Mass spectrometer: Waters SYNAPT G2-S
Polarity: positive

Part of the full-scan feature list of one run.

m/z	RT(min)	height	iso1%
187.002	5.80	1.4e2	-
199.942	5.80	1.4e2	-
144.081	5.80	1.2e2	-
172.111	5.80	1.2e2	-
208.984	5.80	1.0e2	-
259.151	5.82	2.4e2	-
289.162	5.82	1.7e2	-
126.970	5.82	1.7e2	-
129.952	5.82	1.5e2	-
117.935	5.82	1.0e2	-
363.197	5.83	3.6e2	-
377.178	5.83	3.4e2	-
304.210	5.83	2.7e2	-
152.952	5.83	2.3e2	-
276.903	5.83	1.7e2	-
154.932	5.83	1.4e2	-
132.976	5.83	1.2e2	-
327.200	5.83	1.2e2	-
186.962	5.83	1.0e2	-
236.028	5.83	9.7e1	-
183.095	5.85	2.3e2	-
247.942	5.85	1.7e2	-
235.168	5.85	1.5e2	-
194.117	5.87	1.0e3	-
555.296	5.87	4.1e2	-
107.951	5.87	2.8e2	-
119.087	5.87	1.4e2	-
237.908	5.87	1.4e2	-
101.950	5.87	1.2e2	-
159.117	5.88	3.3e2	-
153.998	5.88	2.5e2	-
197.988	5.88	2.0e2	-
282.905	5.88	1.6e2	-
196.002	5.88	1.6e2	-
296.904	5.88	1.5e2	-
161.133	5.88	1.2e2	-
168.955	5.88	1.1e2	-
121.065	5.88	9.9e1	-
210.985	5.88	9.7e1	-
216.099	5.88	9.4e1	-
541.282	5.91	1.1e3	19
194.953	5.91	2.3e2	-
234.933	5.91	1.6e2	-
140.991	5.91	1.6e2	-
275.885	5.91	1.3e2	-
210.934	5.91	1.3e2	-
215.089	5.91	1.3e2	-
523.272	5.91	1.3e2	-
176.972	5.91	1.1e2	-
303.885	5.91	1.0e2	-
497.234	5.93	1.8e3	-
476.306	5.93	1.8e3	28
459.279	5.93	1.6e3	-
504.336	5.93	1.4e3	29
536.326	5.93	4.3e2	-
557.255	5.93	2.6e2	-
249.117	5.93	2.5e2	-
564.356	5.93	2.4e2	-
153.003	5.93	1.5e2	-
292.072	5.93	1.2e2	-
226.954	5.95	4.1e2	-
194.006	5.95	3.1e2	-
182.985	5.95	1.4e2	-
347.816	5.95	1.1e2	-
318.227	5.96	3.3e2	-
231.121	5.96	2.1e2	-
206.927	5.96	1.6e2	-
126.969	5.96	1.4e2	-
244.937	5.96	1.3e2	-
259.891	5.96	1.3e2	-
217.860	5.96	1.2e2	-
224.926	5.96	1.0e2	-
207.985	5.98	9.0e2	-
345.152	5.98	4.2e2	-
210.952	5.98	1.7e2	-
309.202	5.98	1.6e2	-
287.888	5.98	1.5e2	-
245.077	5.98	1.5e2	-
518.313	5.98	1.3e2	-
319.230	5.98	1.2e2	-
352.189	5.98	1.2e2	-
288.924	5.98	1.1e2	-
176.972	5.98	1.1e2	-
159.100	5.98	1.0e2	-
475.324	6.00	2.8e3	-
495.239	6.00	5.0e2	-
491.299	6.00	4.5e2	-
233.073	6.00	1.7e2	-
175.131	6.00	1.4e2	-
208.133	6.00	1.4e2	-
230.144	6.00	1.1e2	-
179.063	6.01	1.3e3	12
214.917	6.01	6.5e2	-
317.121	6.01	4.2e2	-
210.948	6.01	1.7e2	-
265.901	6.01	1.6e2	-
141.071	6.01	1.5e2	-
279.158	6.01	1.4e2	-
132.003	6.01	1.4e2	-
269.917	6.01	1.1e2	-
142.965	6.03	2.1e2	-
131.085	6.03	1.4e2	-
139.050	6.03	1.3e2	-
133.974	6.03	9.7e1	-
146.961	6.06	6.8e2	-
213.922	6.06	3.5e2	-
599.324	6.06	2.5e2	-
153.960	6.06	2.0e2	-
194.938	6.06	1.4e2	-
171.978	6.06	1.3e2	-
203.106	6.06	1.3e2	-
336.867	6.06	1.1e2	-
256.891	6.06	1.0e2	-
141.936	6.06	1.0e2	-
157.046	6.08	2.7e2	-
565.283	6.08	2.0e2	-
125.963	6.08	1.9e2	-
156.890	6.08	1.7e2	-
212.920	6.08	1.5e2	-
203.051	6.08	1.2e2	-
174.901	6.08	9.5e1	-
213.044	6.08	9.5e1	-
608.386	6.09	2.1e2	-
181.932	6.09	1.9e2	-
293.108	6.09	1.7e2	-
336.862	6.09	1.4e2	-
196.001	6.09	1.4e2	-
290.077	6.09	1.4e2	-
210.934	6.09	1.4e2	-
218.933	6.09	1.3e2	-
159.023	6.09	1.2e2	-
163.001	6.09	1.2e2	-
220.177	6.09	1.1e2	-
142.985	6.09	1.1e2	-
407.224	6.11	8.2e2	-
198.000	6.11	6.0e2	-
580.352	6.11	3.5e2	-
421.203	6.11	3.2e2	-
423.198	6.11	2.9e2	-
567.296	6.11	1.9e2	-
258.150	6.11	1.9e2	-
371.227	6.11	1.8e2	-
304.149	6.11	1.8e2	-
180.948	6.11	1.6e2	-
171.992	6.11	1.6e2	-
453.208	6.11	1.6e2	-
158.190	6.11	1.3e2	-
194.943	6.11	1.3e2	-
206.927	6.11	1.3e2	-
299.925	6.11	1.1e2	-
150.026	6.11	1.0e2	-
520.331	6.13	2.0e3	32
541.261	6.13	1.8e3	25
503.305	6.13	1.5e3	27
548.363	6.13	1.4e3	28
373.233	6.13	5.5e2	-
402.270	6.13	4.4e2	-
274.139	6.13	3.2e2	-
601.283	6.13	2.9e2	-
271.130	6.13	2.8e2	-
195.959	6.13	1.9e2	-
175.970	6.13	1.8e2	-
129.979	6.13	1.6e2	-
415.254	6.13	1.4e2	-
270.043	6.13	1.2e2	-
186.964	6.13	1.1e2	-
585.308	6.14	7.0e2	30
187.923	6.14	1.6e2	-
209.093	6.14	1.3e2	-
165.984	6.14	1.3e2	-
255.119	6.16	1.6e2	-
206.920	6.16	1.6e2	-
348.887	6.16	1.6e2	-
112.052	6.16	1.5e2	-
233.072	6.16	1.4e2	-
158.040	6.18	3.5e2	-
252.157	6.18	3.0e2	-
279.864	6.18	2.5e2	-
195.120	6.18	1.9e2	-
562.343	6.18	1.4e2	-
233.182	6.18	1.3e2	-
539.267	6.21	4.4e2	-
318.052	6.21	1.6e2	-
158.971	6.21	1.6e2	-
555.239	6.21	1.6e2	-
216.941	6.21	1.5e2	-
111.984	6.21	1.1e2	-
120.024	6.22	1.1e3	-
682.007	6.22	3.7e2	96
143.997	6.22	2.4e2	-
142.962	6.22	1.6e2	-
210.940	6.22	1.6e2	-
165.902	6.22	1.5e2	-
784.199	6.24	7.6e2	-
784.796	6.24	7.4e2	-
682.175	6.24	4.1e2	86
650.827	6.24	3.9e2	-
254.134	6.24	3.9e2	-
475.670	6.24	2.2e2	-
682.676	6.24	2.1e2	-
